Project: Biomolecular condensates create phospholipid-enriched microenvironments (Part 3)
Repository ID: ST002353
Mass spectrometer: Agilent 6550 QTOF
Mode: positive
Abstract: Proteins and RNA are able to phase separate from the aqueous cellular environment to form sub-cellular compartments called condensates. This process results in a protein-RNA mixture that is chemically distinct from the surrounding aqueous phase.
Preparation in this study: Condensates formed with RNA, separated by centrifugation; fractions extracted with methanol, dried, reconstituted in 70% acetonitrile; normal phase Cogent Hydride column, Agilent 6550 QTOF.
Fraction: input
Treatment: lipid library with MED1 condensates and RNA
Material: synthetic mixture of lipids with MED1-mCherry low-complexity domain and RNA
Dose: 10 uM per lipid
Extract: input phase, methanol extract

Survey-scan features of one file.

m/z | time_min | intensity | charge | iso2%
344.109 | 26.12 | 2.5e4 | - | -
420.327 | 26.12 | 2.3e4 | - | -
153.085 | 26.12 | 1.8e4 | - | -
95.080 | 26.12 | 1.8e4 | - | -
155.101 | 26.12 | 1.6e4 | - | -
181.117 | 26.12 | 1.5e4 | - | -
185.149 | 26.12 | 1.3e4 | - | -
109.060 | 26.12 | 1.1e4 | - | -
232.150 | 26.12 | 1.0e4 | - | -
313.140 | 26.12 | 1.0e4 | - | -
207.097 | 26.12 | 8.6e3 | - | -
181.080 | 26.12 | 8.2e3 | - | -
141.092 | 26.14 | 3.6e4 | - | -
204.115 | 26.14 | 3.6e4 | - | -
177.089 | 26.14 | 3.2e4 | - | -
220.143 | 26.14 | 2.6e4 | - | -
155.107 | 26.14 | 1.6e4 | - | -
358.224 | 26.14 | 1.4e4 | - | -
201.088 | 26.14 | 1.4e4 | - | -
232.156 | 26.14 | 1.1e4 | - | -
173.089 | 26.14 | 1.1e4 | - | -
250.113 | 26.14 | 9.7e3 | - | -
170.090 | 26.14 | 8.7e3 | - | -
191.143 | 26.14 | 8.6e3 | - | -
97.065 | 26.14 | 8.4e3 | - | -
195.096 | 26.15 | 3.2e4 | - | -
327.202 | 26.15 | 3.2e4 | - | -
220.136 | 26.15 | 2.4e4 | - | -
189.082 | 26.15 | 1.9e4 | - | -
219.098 | 26.15 | 1.8e4 | - | -
175.106 | 26.15 | 1.8e4 | - | -
239.193 | 26.15 | 1.4e4 | - | -
275.250 | 26.15 | 1.2e4 | - | -
143.101 | 26.15 | 9.5e3 | - | -
278.257 | 26.15 | 9.5e3 | - | -
223.091 | 26.15 | 9.2e3 | - | -
159.097 | 26.15 | 8.7e3 | - | -
347.177 | 26.17 | 3.1e4 | - | -
313.189 | 26.17 | 2.6e4 | - | -
214.084 | 26.17 | 1.8e4 | - | -
109.096 | 26.17 | 1.7e4 | - | -
233.184 | 26.17 | 1.4e4 | - | -
247.200 | 26.17 | 1.4e4 | - | -
163.105 | 26.17 | 1.2e4 | - | -
268.222 | 26.17 | 1.1e4 | - | -
269.202 | 26.17 | 1.1e4 | - | -
281.204 | 26.17 | 9.8e3 | - | -
643.166 | 26.17 | 9.1e3 | - | -
105.028 | 26.17 | 8.0e3 | - | -
149.054 | 26.20 | 4.5e4 | - | -
333.162 | 26.20 | 2.9e4 | - | -
239.121 | 26.20 | 2.5e4 | - | -
341.193 | 26.20 | 2.4e4 | - | -
306.124 | 26.20 | 2.2e4 | - | -
187.091 | 26.20 | 2.0e4 | - | -
247.220 | 26.20 | 1.6e4 | - | -
187.066 | 26.20 | 1.4e4 | - | -
266.177 | 26.20 | 1.3e4 | - | -
265.208 | 26.20 | 1.3e4 | - | -
240.161 | 26.20 | 1.3e4 | - | -
167.101 | 26.20 | 1.3e4 | - | -
249.141 | 26.20 | 1.2e4 | - | -
303.263 | 26.20 | 9.4e3 | - | -
231.167 | 26.20 | 9.2e3 | - | -
449.285 | 26.20 | 9.0e3 | - | -
292.268 | 26.20 | 7.5e3 | - | -
115.034 | 26.22 | 4.7e4 | - | -
141.086 | 26.22 | 3.6e4 | - | -
219.167 | 26.22 | 3.4e4 | - | -
155.065 | 26.22 | 3.4e4 | - | -
316.078 | 26.22 | 3.4e4 | - | -
174.071 | 26.22 | 3.3e4 | - | -
177.083 | 26.22 | 3.2e4 | - | -
328.207 | 26.22 | 3.0e4 | - | -
241.211 | 26.22 | 2.6e4 | - | -
282.273 | 26.22 | 2.4e4 | - | -
269.241 | 26.22 | 1.9e4 | - | -
171.096 | 26.22 | 1.7e4 | - | -
280.158 | 26.22 | 1.5e4 | - | -
264.237 | 26.22 | 1.1e4 | - | -
199.091 | 26.22 | 9.8e3 | - | -
247.163 | 26.22 | 9.7e3 | - | -
241.173 | 26.22 | 9.2e3 | - | -
224.129 | 26.27 | 3.6e4 | - | -
322.239 | 26.27 | 3.6e4 | - | -
205.087 | 26.27 | 2.5e4 | - | -
269.248 | 26.27 | 1.9e4 | - | -
287.237 | 26.27 | 1.7e4 | - | -
258.178 | 26.27 | 1.5e4 | - | -
331.128 | 26.27 | 1.4e4 | - | -
284.207 | 26.27 | 1.3e4 | - | -
296.218 | 26.28 | 4.0e4 | - | -
285.171 | 26.28 | 3.0e4 | - | -
247.131 | 26.28 | 2.7e4 | - | -
270.207 | 26.28 | 2.4e4 | - | -
250.114 | 26.28 | 1.1e4 | - | -
241.180 | 26.28 | 9.8e3 | - | -
205.122 | 26.28 | 9.4e3 | - | -
149.061 | 26.30 | 4.6e4 | - | -
331.055 | 26.30 | 3.6e4 | - | -
162.100 | 26.30 | 3.6e4 | - | -
333.168 | 26.30 | 2.8e4 | - | -
197.082 | 26.30 | 2.1e4 | - | -
227.129 | 26.30 | 1.3e4 | - | -
229.180 | 26.30 | 1.0e4 | - | -
305.262 | 26.30 | 8.2e3 | - | -
171.139 | 26.35 | 2.0e4 | - | -
273.221 | 26.35 | 1.5e4 | - | -
275.257 | 26.35 | 1.3e4 | - | -
102.092 | 26.35 | 1.2e4 | - | -
111.081 | 26.35 | 1.1e4 | - | -
281.250 | 26.35 | 1.1e4 | - | -
177.057 | 26.35 | 1.1e4 | - | -
268.163 | 26.35 | 8.9e3 | - | -
255.194 | 26.35 | 8.7e3 | - | -
269.175 | 26.38 | 4.1e4 | - | -
213.149 | 26.38 | 2.6e4 | - | -
203.141 | 26.38 | 2.5e4 | - | -
259.199 | 26.38 | 1.9e4 | - | -
314.097 | 26.38 | 1.7e4 | - | -
201.113 | 26.38 | 1.4e4 | - | -
242.176 | 26.38 | 1.4e4 | - | -
267.160 | 26.40 | 4.4e4 | - | -
204.115 | 26.40 | 3.6e4 | - | -
155.071 | 26.40 | 3.5e4 | - | -
220.143 | 26.40 | 2.8e4 | - | -
163.076 | 26.40 | 2.6e4 | - | -
291.267 | 26.40 | 2.5e4 | - | -
205.160 | 26.40 | 2.4e4 | - | -
282.280 | 26.40 | 2.3e4 | - | -
213.113 | 26.40 | 1.8e4 | - | -
123.045 | 26.40 | 1.8e4 | - | -
239.199 | 26.40 | 1.5e4 | - | -
181.123 | 26.40 | 1.5e4 | - | -
291.230 | 26.40 | 1.5e4 | - | -
167.107 | 26.40 | 1.3e4 | - | -
386.256 | 26.40 | 1.2e4 | - | -
232.156 | 26.40 | 1.1e4 | - | -
137.097 | 26.40 | 1.0e4 | - | -
324.217 | 26.40 | 1.0e4 | - | -
210.157 | 26.40 | 1.0e4 | - | -
346.011 | 26.42 | 4.5e4 | - | -
327.208 | 26.42 | 3.4e4 | - | -
261.222 | 26.42 | 1.4e4 | - | -
327.079 | 26.42 | 9.5e3 | - | -
341.198 | 26.43 | 2.4e4 | - | -
229.089 | 26.45 | 1.2e4 | - | -
271.205 | 26.45 | 9.2e3 | - | -
243.172 | 26.45 | 8.9e3 | - | -
210.122 | 26.46 | 1.9e4 | - | -
201.089 | 26.46 | 1.4e4 | - | -
153.056 | 26.46 | 8.3e3 | - | -
107.050 | 26.48 | 3.4e4 | - | -
183.102 | 26.48 | 2.3e4 | - | -
254.148 | 26.48 | 1.3e4 | - | -
233.116 | 26.48 | 9.8e3 | - | -
297.225 | 26.48 | 8.9e3 | - | -
119.088 | 26.48 | 8.4e3 | - | -
141.092 | 26.50 | 3.9e4 | - | -
219.174 | 26.50 | 3.5e4 | - | -
138.092 | 26.50 | 2.8e4 | - | -
342.228 | 26.50 | 2.6e4 | - | -
253.178 | 26.50 | 1.4e4 | - | -
275.166 | 26.50 | 1.3e4 | - | -
249.147 | 26.50 | 1.2e4 | - | -
241.146 | 26.50 | 1.0e4 | - | -
215.164 | 26.50 | 9.8e3 | - | -
167.072 | 26.50 | 9.4e3 | - | -
315.154 | 26.52 | 2.3e4 | - | -
207.175 | 26.52 | 1.9e4 | - | -
247.227 | 26.52 | 1.6e4 | - | -
280.164 | 26.52 | 1.6e4 | - | -
282.245 | 26.52 | 1.4e4 | - | -
358.224 | 26.52 | 1.4e4 | - | -
122.097 | 26.52 | 1.1e4 | - | -
279.193 | 26.53 | 4.5e4 | - | -
265.254 | 26.53 | 3.6e4 | - | -
347.184 | 26.53 | 3.1e4 | - | -
241.217 | 26.53 | 2.4e4 | - | -
255.233 | 26.53 | 2.3e4 | - | -
267.195 | 26.53 | 2.1e4 | - | -
195.139 | 26.53 | 1.9e4 | - | -
179.072 | 26.53 | 1.8e4 | - | -
289.249 | 26.53 | 1.7e4 | - | -
228.233 | 26.53 | 1.3e4 | - | -
270.144 | 26.53 | 1.1e4 | - | -
190.108 | 26.53 | 1.1e4 | - | -
343.225 | 26.53 | 1.0e4 | - | -
191.144 | 26.53 | 9.4e3 | - | -
207.139 | 26.53 | 9.4e3 | - | -
159.103 | 26.53 | 8.5e3 | - | -
163.040 | 26.55 | 3.7e4 | - | -
109.065 | 26.55 | 1.3e4 | - | -
233.155 | 26.55 | 1.1e4 | - | -
197.119 | 26.55 | 1.1e4 | - | -
281.211 | 26.55 | 1.0e4 | - | -
183.138 | 26.55 | 8.8e3 | - | -
323.186 | 26.58 | 2.4e4 | - | -
264.244 | 26.58 | 1.3e4 | - | -
278.264 | 26.58 | 9.8e3 | - | -
